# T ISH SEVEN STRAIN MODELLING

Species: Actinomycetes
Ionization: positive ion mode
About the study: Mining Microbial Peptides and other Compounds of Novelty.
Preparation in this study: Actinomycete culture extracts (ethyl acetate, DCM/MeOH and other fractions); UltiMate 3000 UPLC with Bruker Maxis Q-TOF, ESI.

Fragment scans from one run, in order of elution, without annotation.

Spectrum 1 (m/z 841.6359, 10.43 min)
171.0098 62
173.1324 72
214.1387 57
246.9927 52
256.2357 94
257.2411 54
269.9146 40
286.0008 52
287.0198 42
299.0572 50
304.0495 56
304.9866 49
309.2732 157
320.0699 58
325.2762 40
385.2065 46
422.2203 40
571.4149 40
837.6581 61
839.1851 40
839.6867 57
841.6393 999

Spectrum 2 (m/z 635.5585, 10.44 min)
95.0824 45
115.9621 35
151.0742 36
181.0645 35
219.1422 37
257.1375 35
268.8197 43
299.0829 48
308.2880 109
311.2979 33
321.2339 32
337.3573 39
340.0800 34
353.2029 35
379.2872 153
407.8059 35
497.7358 36
597.0123 39
632.4598 36
633.4985 30
633.5397 37
635.5531 999

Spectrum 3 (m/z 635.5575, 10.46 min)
101.0574 25
129.9874 23
132.0654 24
175.1093 27
189.1583 29
262.0151 24
267.1618 24
288.9916 32
308.2938 63
309.2779 20
309.3218 29
325.3228 40
343.2208 24
351.2439 21
379.2870 33
379.3143 26
397.2037 22
507.3206 24
590.9570 21
633.4534 44
633.5503 136
635.5576 999

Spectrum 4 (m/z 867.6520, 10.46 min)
169.0534 44
184.8873 55
200.1330 38
201.0518 55
204.0580 47
226.9459 42
241.0990 38
254.2129 44
255.2374 70
256.2345 78
266.0036 45
283.2690 90
283.9455 45
296.9823 38
309.2775 40
310.2971 63
333.0787 45
591.0429 53
611.4189 39
643.3805 40
752.1346 40
867.6528 999

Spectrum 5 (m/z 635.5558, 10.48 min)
226.9592 24
247.0549 25
284.8173 18
289.1759 21
308.3048 38
309.2950 20
351.2566 38
358.2034 17
379.2820 167
380.2885 46
381.2995 18
418.9940 17
441.3365 20
498.9585 20
500.4516 17
589.5448 20
594.5939 17
632.4408 16
633.4516 18
633.5452 116
635.5514 999

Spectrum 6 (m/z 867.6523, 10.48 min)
165.0549 59
255.2445 50
257.2370 82
267.0255 65
283.0677 53
289.0371 69
298.9179 52
309.2830 88
310.2780 45
315.1447 50
335.2560 65
375.2516 47
455.3218 81
474.6713 48
559.9029 55
589.4828 50
624.4766 54
673.6395 46
695.5153 63
728.9879 49
821.5428 51
867.6564 999

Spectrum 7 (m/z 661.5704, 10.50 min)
123.1153 25
177.0335 26
183.2182 34
189.1609 20
225.1192 22
284.2645 35
313.2758 28
314.2909 21
328.2115 22
345.1174 23
359.2135 22
379.2785 52
380.2798 24
381.3069 21
409.3001 24
439.2103 22
587.5302 21
590.4779 42
591.5059 27
659.4645 21
659.5385 28
661.5731 999

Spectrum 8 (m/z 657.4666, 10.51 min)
109.1048 85
151.0933 45
179.1823 68
202.9846 55
211.0988 53
240.2308 58
247.0926 58
283.2632 449
285.2257 57
287.2432 44
309.2698 149
311.3051 49
333.2369 60
335.1380 44
372.1728 46
379.3023 73
429.7922 57
589.4803 999
590.4897 261
591.4769 133
592.4843 46
654.5665 56

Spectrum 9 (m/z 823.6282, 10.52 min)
117.0922 21
123.0786 22
132.9900 18
187.0717 13
199.1429 16
235.0835 14
255.2485 25
274.2648 13
282.2499 12
283.2608 22
284.2612 13
290.0849 14
309.2850 18
310.2846 18
311.2939 22
440.9863 12
517.2952 12
589.4806 28
590.4777 13
821.5756 13
821.6865 76
823.6277 999

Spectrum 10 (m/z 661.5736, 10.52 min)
97.1009 18
169.0873 25
206.1164 24
231.1326 17
234.2289 18
237.0712 19
264.1567 20
267.0550 18
283.2590 47
284.2635 24
355.3338 18
380.2880 18
439.2053 17
589.4935 31
590.4769 35
591.4711 28
597.3246 17
601.5135 26
617.4467 17
659.4700 20
659.5795 42
661.5724 999

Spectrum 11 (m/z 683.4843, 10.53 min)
149.1398 69
165.1310 60
176.0634 102
233.1803 47
283.2722 55
285.0063 70
300.2067 57
309.2800 73
311.2587 72
329.1927 50
339.2977 135
343.2318 52
361.2704 54
377.1662 63
496.2643 48
549.5123 61
600.5726 54
615.4910 999
616.5012 373
617.4996 166
679.5754 87
681.4759 55

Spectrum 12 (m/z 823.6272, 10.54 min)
159.0883 16
172.0301 14
174.1239 16
178.1157 19
230.1014 13
234.9776 14
255.2230 24
256.2309 21
265.1264 17
281.2528 13
299.2041 13
309.2822 39
375.2037 14
400.9666 19
440.3330 16
496.3062 14
530.9863 14
536.3080 14
562.4746 13
589.5162 20
821.6713 104
823.6283 999

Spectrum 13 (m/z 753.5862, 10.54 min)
117.0285 21
158.9566 14
210.1479 19
211.1645 19
234.1826 21
239.2353 15
243.0994 14
255.2288 22
257.2343 16
283.2678 27
333.1589 14
339.2738 19
482.3342 17
549.3118 17
610.9952 21
615.5032 88
616.4951 52
617.5159 18
690.6314 14
751.5460 18
751.5965 18
753.5859 999

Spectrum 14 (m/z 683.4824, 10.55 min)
109.1002 58
116.9923 91
135.0064 64
177.1624 57
188.1485 60
215.1208 53
261.0060 54
269.1376 67
297.2136 71
299.1788 54
309.2742 257
311.2287 66
333.1651 81
343.2301 63
351.0234 91
401.3745 63
615.4952 999
616.4951 190
618.5106 64
646.9885 71
681.5685 97
681.6460 57

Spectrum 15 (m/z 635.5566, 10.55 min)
160.1174 82
169.0536 58
176.0580 51
189.0172 48
191.1868 69
199.1324 42
217.1576 52
224.0992 60
252.8701 43
283.2576 91
287.1837 76
293.0103 50
298.2485 49
310.3110 98
311.3240 48
319.0062 49
354.3545 58
355.3753 112
383.3927 57
594.5980 122
633.5433 597
635.5622 999

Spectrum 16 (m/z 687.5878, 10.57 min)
133.1000 61
155.0982 64
157.0819 97
178.1229 50
181.0812 79
221.2354 67
226.0409 71
249.1383 50
257.0948 67
282.2847 55
283.2653 68
288.1346 50
309.2809 107
389.2745 54
449.2842 54
514.9902 68
597.0076 59
616.4962 48
618.3747 48
684.3947 48
685.4328 124
687.5938 999

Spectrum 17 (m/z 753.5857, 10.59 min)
96.0884 30
140.0647 33
169.0498 25
172.0590 25
174.1341 35
176.0708 43
184.9834 29
199.1400 34
215.0591 23
226.9479 23
227.1939 33
243.9994 24
259.0543 23
269.2523 24
309.2803 23
459.0186 24
515.2812 26
615.4928 51
616.4882 46
750.6208 29
751.5817 28
753.5818 999

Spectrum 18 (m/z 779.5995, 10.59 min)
107.9669 22
120.9804 25
174.1370 20
181.1158 22
187.1449 18
199.0652 17
221.1408 16
223.1161 18
239.0965 19
243.1312 20
284.9975 19
287.1536 21
315.2287 18
432.9581 18
455.2829 18
487.3282 18
509.3228 21
603.4791 22
633.5702 16
733.9960 17
777.5943 24
779.5982 999

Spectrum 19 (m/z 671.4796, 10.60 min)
107.0858 45
133.0645 37
133.0849 62
187.0188 34
217.1514 40
264.2657 40
265.2681 35
282.2776 74
300.2801 41
311.2767 38
315.2264 45
429.1961 60
531.4735 37
535.1271 34
585.0996 37
603.4940 999
604.5038 588
605.5030 199
668.5908 34
669.5557 124

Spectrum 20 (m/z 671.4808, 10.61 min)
107.0820 95
109.0933 78
115.0768 92
210.1081 57
211.0893 76
222.9710 74
247.2407 71
264.2633 78
282.2754 147
300.3101 78
315.2279 122
335.1111 64
369.3801 68
503.9482 64
603.4924 999
604.5071 689
605.4918 58
623.3035 106
628.4342 61
633.5176 61
650.6507 72
656.6787 67

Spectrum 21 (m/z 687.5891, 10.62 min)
149.1284 53
158.9583 60
184.8945 38
226.9627 44
248.1907 35
257.9319 38
258.0065 36
309.2683 78
375.1966 35
383.0119 34
395.0829 54
477.2562 40
487.4105 34
557.3109 36
619.4647 42
641.5526 42
685.4399 130
687.5859 999

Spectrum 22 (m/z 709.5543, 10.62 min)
124.0860 9
217.2007 9
261.1436 9
284.2635 9
373.0789 11
385.2107 9
457.3151 9
458.9986 10
495.2734 52
551.3273 46
552.3258 20
573.3376 9
590.4937 8
604.5027 9
607.3809 47
608.3937 14
641.5090 26
642.5020 13
663.4529 27
707.0120 10
707.5833 15
709.5564 999

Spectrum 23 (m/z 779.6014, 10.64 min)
123.0424 50
148.0343 37
149.0908 38
161.0354 37
163.1466 45
164.9167 33
171.0129 39
175.1277 37
184.9776 44
189.1667 35
243.9889 41
263.2054 41
305.1675 35
391.2184 35
438.7635 47
486.4439 37
554.9777 41
569.4788 53
642.8362 44
710.5673 44
711.5701 43
779.6035 999

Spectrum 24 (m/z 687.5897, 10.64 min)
184.8865 65
184.9807 45
218.9274 52
220.9852 49
237.2194 50
239.0894 50
255.2313 94
277.2226 49
283.2216 45
283.2606 83
284.2611 44
309.2727 47
322.9345 43
345.1953 57
355.0609 52
359.0085 47
426.1711 76
480.3452 64
528.4091 53
601.0015 43
685.4309 103
687.5859 999

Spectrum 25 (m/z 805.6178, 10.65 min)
100.1196 53
137.0717 51
211.0082 52
246.1528 42
267.0065 50
277.0502 44
283.2613 43
284.0844 57
288.1613 44
291.1248 45
310.2784 111
379.0365 49
400.2424 52
495.2104 42
561.3640 55
565.3932 48
735.5798 47
756.2359 43
772.5349 43
789.6711 59
803.6299 63
805.6162 999

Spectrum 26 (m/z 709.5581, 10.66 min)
146.9095 6
216.1039 6
227.1707 5
257.2364 12
287.1577 5
430.2929 5
439.2060 5
495.2613 30
551.3229 25
552.3255 10
607.3862 16
623.4984 6
663.4570 6
665.4778 6
684.0665 5
707.4799 9
707.5842 6
709.5575 999

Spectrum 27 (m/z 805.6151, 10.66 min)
104.9889 41
109.0673 62
121.0977 43
135.0930 43
143.1037 40
151.1462 51
204.1300 41
226.1080 43
251.0058 43
270.8766 40
283.2665 72
302.1625 45
309.2912 64
311.3047 48
408.8957 41
445.9816 41
466.8935 51
522.3502 50
544.3126 41
801.5602 41
802.5906 50
805.6179 999

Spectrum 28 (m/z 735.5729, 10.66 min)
100.1101 31
107.9637 43
124.9379 28
142.9370 48
143.0795 31
160.9480 34
196.0601 42
213.1659 27
216.9800 27
218.9210 36
255.2367 50
283.2702 31
309.2900 35
311.0049 27
311.2777 67
321.2368 49
470.9852 33
603.4726 31
669.0815 27
696.4742 29
733.6016 46
735.5760 999

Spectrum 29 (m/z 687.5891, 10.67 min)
166.1597 90
167.0578 222
225.0499 103
227.0358 91
239.0942 92
240.0940 129
241.0946 120
285.0070 180
286.0051 83
300.0715 87
343.0139 85
355.0700 132
356.0762 97
359.0276 440
360.0326 267
361.0311 100
362.0203 96
374.0911 82
421.0054 95
430.0890 125
685.4379 176
687.5872 999

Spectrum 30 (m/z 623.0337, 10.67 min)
168.0006 91
269.9356 131
291.9401 99
311.2963 92
331.9540 256
351.9596 145
353.9524 129
373.9740 157
393.9710 159
413.9706 225
415.9710 179
455.9866 292
456.9861 120
475.9947 199
477.9974 314
540.0067 999
541.0110 124
558.0246 254
602.0204 104
620.5742 93
621.4395 96
623.0344 861

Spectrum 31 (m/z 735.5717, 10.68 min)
123.1143 12
157.0824 11
175.0280 12
227.2043 11
253.1402 11
263.0816 11
265.1486 9
283.2618 21
284.2590 13
303.2432 10
310.2801 15
311.2907 22
312.0398 10
331.1913 14
359.0537 12
363.2543 11
460.2150 11
598.9620 10
731.6238 10
732.6180 16
733.6204 10
735.5739 999

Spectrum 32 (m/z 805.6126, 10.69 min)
109.1000 99
114.9928 74
142.9360 112
273.1318 55
273.2435 92
281.2429 63
285.2076 61
297.2636 55
308.2667 86
309.2743 93
372.2289 58
382.0095 54
396.3939 61
539.3275 53
577.4736 64
588.5574 57
590.4892 56
615.4565 65
661.4253 90
803.5912 112
803.6723 59
805.6135 999

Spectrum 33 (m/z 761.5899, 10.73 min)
139.1458 25
153.0942 33
161.1203 29
185.8922 34
226.9496 29
233.1766 28
257.1378 29
259.1055 26
283.2629 28
327.2839 27
353.2005 25
359.1970 28
415.2285 26
477.3128 38
603.4919 51
617.4984 37
629.5124 30
645.5423 29
701.6443 34
757.5972 43
758.6323 35
761.5901 999

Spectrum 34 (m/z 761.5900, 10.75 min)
98.0688 51
117.0949 33
193.0070 38
240.9661 30
255.1541 31
282.2517 45
284.2607 30
297.2791 35
302.9503 43
331.1000 31
436.0407 37
479.3289 33
527.0073 44
547.4948 43
581.4122 33
621.4627 32
645.5456 77
648.4418 37
727.4882 41
757.6031 32
759.6246 64
761.5920 999

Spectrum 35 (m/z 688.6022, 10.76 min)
119.0896 112
141.0932 108
179.0710 108
201.0126 152
227.2027 176
283.2594 124
297.2799 102
299.1182 102
309.2805 538
310.2838 146
369.2009 160
407.1823 112
486.9940 144
617.4907 116
629.6420 112
630.4525 118
639.0778 112
641.4909 112
685.4296 301
686.4349 152
686.5082 106
688.5989 999

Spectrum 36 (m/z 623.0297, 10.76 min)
97.0634 117
113.0617 99
228.9700 230
289.9445 111
290.9303 118
292.9256 100
292.9923 92
311.9481 92
331.9513 106
393.9674 342
395.9662 99
415.9835 180
455.9824 246
457.9811 94
466.2622 95
475.9908 329
477.9890 419
540.0030 970
541.0061 240
558.0153 469
619.5649 154
623.0299 999

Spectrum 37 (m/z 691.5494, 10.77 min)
102.1286 19
135.0052 21
142.9568 22
195.1260 20
237.2207 25
252.1668 23
255.2361 23
351.3086 24
370.3119 25
382.9583 20
437.3213 19
438.3093 18
539.3232 18
603.4827 22
626.9475 22
643.4471 21
687.5763 29
687.6052 36
688.5889 100
689.5714 59
689.6166 36
691.5497 999

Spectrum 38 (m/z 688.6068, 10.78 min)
115.0885 629
124.0878 365
135.0886 420
185.0928 300
254.2186 255
255.2352 359
256.2319 250
257.2404 330
270.0305 265
281.2447 764
283.2649 949
294.2360 335
309.2826 999
310.2907 415
311.3011 340
355.0692 250
369.3066 255
373.3061 310
519.9824 260
631.4244 270
685.4499 424
686.4373 439

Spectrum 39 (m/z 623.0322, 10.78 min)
240.9725 100
269.9328 120
290.9270 96
329.9496 110
330.9441 95
333.9652 110
351.9521 119
393.9684 465
411.9726 90
413.9725 177
415.9583 119
416.9864 92
455.9796 280
457.9788 155
475.9950 146
477.9900 372
538.0014 122
540.0020 999
540.9913 196
558.0201 320
619.5684 101
620.5515 104

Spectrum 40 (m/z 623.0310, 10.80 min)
139.1167 88
172.0053 73
181.9457 88
185.9465 80
189.9677 73
262.1046 63
285.2593 66
291.9348 64
324.2237 73
353.9628 72
393.9702 180
475.9945 81
477.9901 243
478.9816 120
540.0073 593
558.0034 92
579.5775 66
619.5538 78
620.5243 95
620.5688 253
621.4092 101
623.0309 999

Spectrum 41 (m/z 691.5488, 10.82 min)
99.0423 48
115.0865 32
142.9472 32
169.0502 38
205.0678 23
241.1114 25
283.2653 23
301.1351 22
305.2169 25
403.0233 27
604.5193 23
619.5546 22
621.4818 23
627.5418 29
646.5427 27
673.0035 22
674.3353 24
687.5950 22
688.5887 110
689.5947 50
689.6865 26
691.5439 999

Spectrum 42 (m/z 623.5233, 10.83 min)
167.9991 87
204.9777 156
210.1143 85
223.1414 63
269.9400 117
285.2754 66
287.9486 77
290.9216 63
393.9736 110
413.9738 102
415.9698 73
455.9826 201
456.0250 66
457.9731 74
475.9919 167
477.9856 166
540.0049 609
541.0038 100
558.0194 236
559.0070 79
620.5715 150
623.5229 999

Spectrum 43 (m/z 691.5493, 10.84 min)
176.0606 49
203.1820 43
217.0564 66
270.2465 60
275.1635 45
279.2466 41
281.2461 42
283.2589 49
286.9890 50
288.9406 59
309.2830 43
311.2936 102
323.2711 54
384.1838 57
461.1691 43
538.4941 42
621.4887 56
670.9957 43
687.5897 74
688.5870 203
689.5964 186
691.5515 999

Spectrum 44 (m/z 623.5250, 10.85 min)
167.9974 95
247.9403 111
269.9327 107
287.9452 180
291.9225 89
329.9618 185
334.9206 95
353.9590 91
393.9694 158
413.9784 185
455.9826 173
457.9888 92
475.9954 121
477.9907 298
494.0038 107
540.0043 802
541.0075 205
558.0217 201
620.5629 134
621.5068 777
621.9618 88
623.5231 999

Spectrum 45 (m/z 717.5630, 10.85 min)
164.0312 40
174.9471 47
176.0674 75
177.1124 40
231.1301 40
283.2635 86
297.2778 58
301.2102 53
306.2470 46
309.2822 41
324.0428 43
327.2313 76
380.9452 40
413.1702 55
463.3080 40
517.2961 42
549.2871 46
583.4699 88
653.6228 40
714.5493 51
715.5406 45
717.5663 999

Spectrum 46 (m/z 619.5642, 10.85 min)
97.0633 135
176.0679 138
243.9410 196
269.9309 166
270.9806 166
283.2636 149
289.9999 203
349.9699 183
351.9582 215
373.9707 159
393.9657 234
395.9638 227
413.9756 184
455.9813 248
457.9908 135
475.9964 260
476.9802 219
477.9805 323
540.0068 999
541.0062 224
558.0194 516
619.5655 459

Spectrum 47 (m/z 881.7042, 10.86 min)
115.0690 22
172.9870 23
181.0872 24
184.8840 32
261.0692 26
268.1321 39
283.2630 22
286.9836 33
297.0877 25
309.2780 26
311.2938 93
312.2951 30
337.9810 22
388.2355 26
395.3815 32
402.1782 25
429.2674 30
455.3076 26
456.9108 43
655.5363 24
838.9659 29
881.7102 999

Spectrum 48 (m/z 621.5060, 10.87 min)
176.0632 50
228.9696 59
241.9946 49
249.9553 54
291.9478 45
301.2206 45
329.9514 47
331.9538 144
333.9486 57
393.9685 246
413.9675 109
415.9668 90
416.9563 62
455.9939 139
457.9843 49
475.9988 185
477.9964 207
540.0120 409
540.9956 137
558.0122 91
619.5610 180
621.5074 999

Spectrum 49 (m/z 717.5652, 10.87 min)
150.0912 46
158.9607 45
164.9240 65
167.0580 58
221.1787 45
243.2109 53
279.1092 44
281.2657 53
297.2713 55
301.2069 46
323.1477 45
387.0174 53
387.2351 67
393.0748 46
428.9514 49
582.3176 47
583.3854 77
658.6015 59
675.0144 93
715.4559 47
715.5539 75
717.5668 999

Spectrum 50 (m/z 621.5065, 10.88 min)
125.9929 41
167.9646 35
175.0599 32
283.2900 31
289.9420 49
311.9449 51
331.9569 86
333.9501 34
336.2724 37
351.9608 72
393.9709 134
415.9769 33
455.9883 91
457.9741 48
476.0004 52
477.9875 183
540.0072 301
541.0106 120
558.0133 175
619.4369 33
619.5656 140
621.5026 999

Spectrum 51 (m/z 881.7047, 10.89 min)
115.9617 22
175.0346 29
294.1413 15
299.1871 16
311.2949 31
312.3023 24
318.9842 22
323.0270 17
328.2986 22
331.1798 17
340.0325 17
354.9793 21
414.1682 29
451.4532 19
457.2711 17
514.0652 16
559.3071 18
579.4710 22
689.5280 19
737.4795 18
879.6769 33
881.7043 999

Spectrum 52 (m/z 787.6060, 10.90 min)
133.0802 70
151.1479 71
158.9086 85
167.0317 68
184.0781 67
215.0710 83
218.9280 66
221.0891 62
241.0947 141
283.2678 145
284.2729 77
288.0010 101
406.3236 60
458.9585 60
527.3553 66
579.3862 75
583.4664 81
617.3484 84
647.5105 60
710.4937 63
737.0718 61
787.6103 999

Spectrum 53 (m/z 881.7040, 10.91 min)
158.9616 13
163.1447 16
171.0606 21
176.0651 16
191.0349 18
211.0944 14
217.0542 16
226.9547 14
239.0945 15
259.1169 15
309.2719 15
311.2913 63
312.2931 35
313.1779 15
362.9925 14
404.9898 15
451.4597 14
465.2531 18
629.4097 15
645.6044 15
649.3595 17
881.7045 999

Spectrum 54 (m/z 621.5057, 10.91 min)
111.1127 65
185.0067 85
242.9413 63
289.9434 61
309.9494 70
327.2223 93
329.9545 102
331.9532 64
351.9610 69
393.9665 91
413.9756 125
414.9695 68
416.9771 95
455.9863 142
476.0004 177
477.9915 356
540.0051 612
540.9940 178
558.0109 184
619.4429 62
619.5533 86
621.5057 999

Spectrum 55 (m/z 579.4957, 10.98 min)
135.1206 66
158.9651 66
165.1645 46
209.1146 56
231.0990 78
249.0968 63
279.1123 55
281.2644 44
281.2870 80
282.2771 197
283.2800 48
291.3102 86
298.9842 46
327.2298 51
388.3542 43
451.2269 51
511.2092 49
579.4962 999

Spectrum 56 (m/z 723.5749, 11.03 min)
119.0854 39
137.0968 35
209.1145 39
231.9227 40
270.2462 65
317.1621 38
327.2284 34
338.9534 38
362.0817 43
430.1104 44
465.3441 39
467.4667 34
505.1698 33
530.8271 43
587.5163 49
603.5095 35
643.0084 38
652.5223 45
720.6217 46
721.5552 58
721.6062 56
723.5714 999

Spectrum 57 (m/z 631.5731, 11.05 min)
148.0793 37
158.9632 60
176.0611 84
204.0633 50
205.0990 49
268.8297 42
283.2589 40
316.9794 40
349.1302 42
355.1031 37
395.0146 38
628.4688 60
629.4940 41
631.5771 999

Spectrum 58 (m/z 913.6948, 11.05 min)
176.0604 60
239.0913 59
283.2603 283
284.2625 164
285.2674 110
287.1964 50
299.0522 50
309.1072 48
335.2902 57
339.1568 51
390.1307 55
427.2947 46
657.5309 50
666.3703 60
745.6162 57
778.5676 68
802.3226 62
849.2855 46
871.0391 58
913.6917 999

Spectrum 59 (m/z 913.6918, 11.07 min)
173.1570 36
245.0522 31
283.2633 224
284.2635 131
285.2711 90
301.2141 31
318.9287 40
323.2902 36
337.2291 45
347.0060 41
361.0486 54
377.2085 31
462.8638 32
781.3700 28
909.7567 39
913.6914 999

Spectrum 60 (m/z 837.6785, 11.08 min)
132.1039 39
137.0957 33
176.0632 41
193.0448 24
233.0760 26
240.9684 26
243.0568 31
344.1912 40
347.2220 32
357.2794 30
441.1968 31
507.0020 27
612.8796 24
633.5571 25
739.5146 23
771.5226 62
835.6655 33
837.6753 999
